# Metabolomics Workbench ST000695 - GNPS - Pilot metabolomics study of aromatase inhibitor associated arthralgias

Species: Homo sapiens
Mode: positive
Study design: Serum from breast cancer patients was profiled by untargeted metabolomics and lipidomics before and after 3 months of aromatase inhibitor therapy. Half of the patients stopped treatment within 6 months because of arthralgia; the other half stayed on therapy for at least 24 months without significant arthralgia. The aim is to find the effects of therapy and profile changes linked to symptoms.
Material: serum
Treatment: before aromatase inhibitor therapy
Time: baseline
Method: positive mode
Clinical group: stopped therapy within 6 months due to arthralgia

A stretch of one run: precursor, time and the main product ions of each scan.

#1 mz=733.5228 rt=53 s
319.2244; 7
437.1939; 100
716.5137; 3

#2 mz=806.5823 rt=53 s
159.1375; 2
173.1566; 1
203.1645; 1
217.1809; 1
391.1582; 1
391.1768; 1
392.1859; 1
392.3054; 1
415.2056; 1
437.1906; 13
438.1971; 15
451.3256; 1
789.5505; 1
806.5756; 100

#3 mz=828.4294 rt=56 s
119.0853; 15
135.0814; 3
247.1338; 3
263.1275; 12
397.2014; 94
414.2299; 100
415.2113; 42
430.2606; 6
432.2346; 9
444.2534; 3
460.2693; 21
828.4272; 16

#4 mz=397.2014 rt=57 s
91.0566; 6
119.0863; 100
129.0535; 8
133.0651; 9
149.0247; 7
150.0258; 8
263.1248; 14
276.9360; 9
277.0201; 6
295.0507; 10
319.1960; 14
337.2057; 11
355.2161; 12
397.1986; 63

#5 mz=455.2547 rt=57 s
59.0634; 27
335.1922; 1
395.2025; 1
437.3582; 2
438.2293; 2
438.2618; 2
455.2573; 100

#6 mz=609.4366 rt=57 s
116.9675; 10
159.1387; 4
177.1138; 3
195.0362; 100
203.1625; 3
493.1222; 3
609.4395; 69

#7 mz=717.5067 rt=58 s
59.0630; 9
133.0888; 5
195.0378; 6
230.2420; 12
274.2700; 20
402.2379; 32
421.1844; 93
421.2120; 57
523.2543; 9
593.2618; 19
682.4711; 31
717.5087; 100

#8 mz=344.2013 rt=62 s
128.0650; 5
129.0686; 10
145.0631; 2
152.0647; 6
178.0806; 2
207.1254; 2
215.0271; 5
223.1152; 2
251.0440; 4
253.0996; 2
283.1077; 3
327.0785; 58
327.2065; 9
344.2020; 100

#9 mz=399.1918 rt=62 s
83.0483; 5
119.0883; 28
199.0779; 5
214.9613; 7
227.0477; 11
235.1528; 6
279.0273; 5
287.0668; 20
287.0815; 6
299.1491; 5
338.9659; 14
343.1318; 100
381.3224; 6
382.2434; 5

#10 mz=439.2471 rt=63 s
119.0845; 100
133.0689; 8
149.0213; 18
163.1510; 25
214.9572; 35
232.9645; 7
239.1400; 82
261.1134; 80
318.9238; 34
353.2572; 18
378.8941; 28
379.1895; 37
386.3020; 19
422.3513; 89

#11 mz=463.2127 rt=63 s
59.0627; 26
195.0369; 4
257.0317; 2
422.1642; 3
433.1923; 13
463.2146; 100

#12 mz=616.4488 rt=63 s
59.0511; 2
89.0608; 2
101.0980; 2
133.0838; 2
145.1216; 2
159.1384; 3
171.1060; 2
177.1097; 2
459.2834; 11
556.2766; 2
557.1805; 6
599.4407; 10
607.9440; 7
616.4538; 100

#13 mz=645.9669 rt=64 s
59.0521; 3
89.0594; 4
133.0858; 4
159.1414; 6
159.1521; 2
189.1512; 2
205.1431; 4
230.2435; 5
231.2562; 2
249.1934; 3
409.2873; 4
481.3315; 4
637.4689; 8
645.9720; 100

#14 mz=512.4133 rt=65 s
59.0584; 4
89.0615; 6
133.0850; 7
184.0710; 17
283.1763; 20
318.2947; 22
327.2033; 13
449.3671; 9
459.4037; 15
468.3553; 23
477.3759; 9
477.3987; 9
495.3835; 19
512.4194; 100

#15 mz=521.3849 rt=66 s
133.0887; 3
145.1206; 3
184.0733; 4
191.1253; 4
195.0304; 5
339.2470; 3
448.1787; 6
503.2302; 4
503.3163; 3
504.2338; 100
512.8751; 16
521.3862; 66

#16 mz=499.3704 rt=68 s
59.0634; 6
59.0672; 6
103.0739; 2
147.1045; 9
195.0349; 9
205.1386; 2
373.9713; 20
425.1807; 14
464.2996; 4
481.3449; 7
482.3579; 15
490.8491; 50
499.3707; 100

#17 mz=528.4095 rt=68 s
89.0619; 6
133.0877; 11
177.1163; 11
251.2002; 3
279.2289; 7
371.2242; 17
387.2478; 12
475.3735; 5
493.3666; 6
493.3941; 15
511.3774; 29
511.4018; 22
519.8846; 10
528.4055; 100

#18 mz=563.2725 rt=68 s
59.0625; 9
195.0370; 58
268.1793; 9
284.1949; 5
319.2210; 5
466.3683; 20
503.3001; 9
503.3134; 3
563.2686; 100

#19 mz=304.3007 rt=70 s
58.0690; 3
69.0349; 3
91.0558; 14
98.9761; 2
113.0603; 31
199.1624; 1
212.2362; 12
287.1557; 4
289.1538; 1
304.2997; 100

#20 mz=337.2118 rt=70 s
59.0625; 100
105.0739; 4
133.0630; 4
133.0748; 3
187.1129; 14
216.9560; 10
276.9604; 7
279.0960; 5
337.2106; 87

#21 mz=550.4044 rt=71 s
103.0735; 8
159.1351; 6
191.1297; 11
265.1076; 25
399.1774; 23
399.2041; 10
413.1816; 7
477.1516; 39
505.1885; 8
505.2186; 10
533.2520; 10
533.3588; 8
541.9008; 10
550.4070; 100

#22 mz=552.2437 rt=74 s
116.9674; 8
134.9816; 7
184.0665; 5
195.0357; 100
274.2751; 64
274.3062; 6
358.2148; 78
463.3546; 12
494.3189; 49
517.3939; 4
535.3930; 32

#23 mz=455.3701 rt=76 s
59.0622; 100
401.3436; 6
419.3528; 4
455.3744; 3

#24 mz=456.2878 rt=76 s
59.0638; 13
98.0989; 2
119.0887; 2
156.1385; 19
279.2413; 1
292.0125; 1
396.3638; 1
397.2040; 3
398.2461; 2
403.3214; 2
439.2596; 2
439.2869; 1
439.3339; 3
456.2862; 100

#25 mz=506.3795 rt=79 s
104.1093; 5
119.0831; 5
123.1187; 11
125.0958; 16
184.0753; 100
195.0316; 20
446.2440; 31
470.3570; 21
489.3384; 43
497.8970; 11

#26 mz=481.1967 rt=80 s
133.0846; 3
195.0405; 15
221.1525; 5
282.0547; 10
420.9736; 6
464.1254; 10
481.1964; 100

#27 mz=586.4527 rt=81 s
89.0607; 4
133.0877; 7
177.1119; 7
265.1758; 2
371.2257; 3
415.2370; 3
415.2584; 19
533.3892; 1
551.3896; 3
569.3762; 4
569.3890; 4
569.4247; 7
576.2568; 2
586.4513; 100

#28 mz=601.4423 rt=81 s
59.0505; 3
59.0646; 2
89.0653; 1
177.1032; 1
195.0362; 2
275.2222; 3
407.2729; 3
480.1897; 2
541.2623; 12
565.3539; 2
584.3824; 4
584.4645; 4
592.9185; 8
601.4353; 100

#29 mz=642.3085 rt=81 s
104.1102; 5
195.0346; 2
343.1776; 2
343.1956; 7
343.2079; 2
448.3374; 2
479.1763; 2
523.2051; 2
523.2228; 6
526.2592; 12
582.2834; 40
625.2505; 4
625.2744; 6
642.3067; 100

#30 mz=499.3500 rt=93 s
59.0654; 2
184.0745; 21
185.0765; 15
186.0787; 18
187.0827; 4
195.0297; 1
195.0418; 2
418.3866; 2
446.3771; 6
464.3754; 4
481.3437; 7
481.3891; 2
482.3923; 2
499.3514; 100
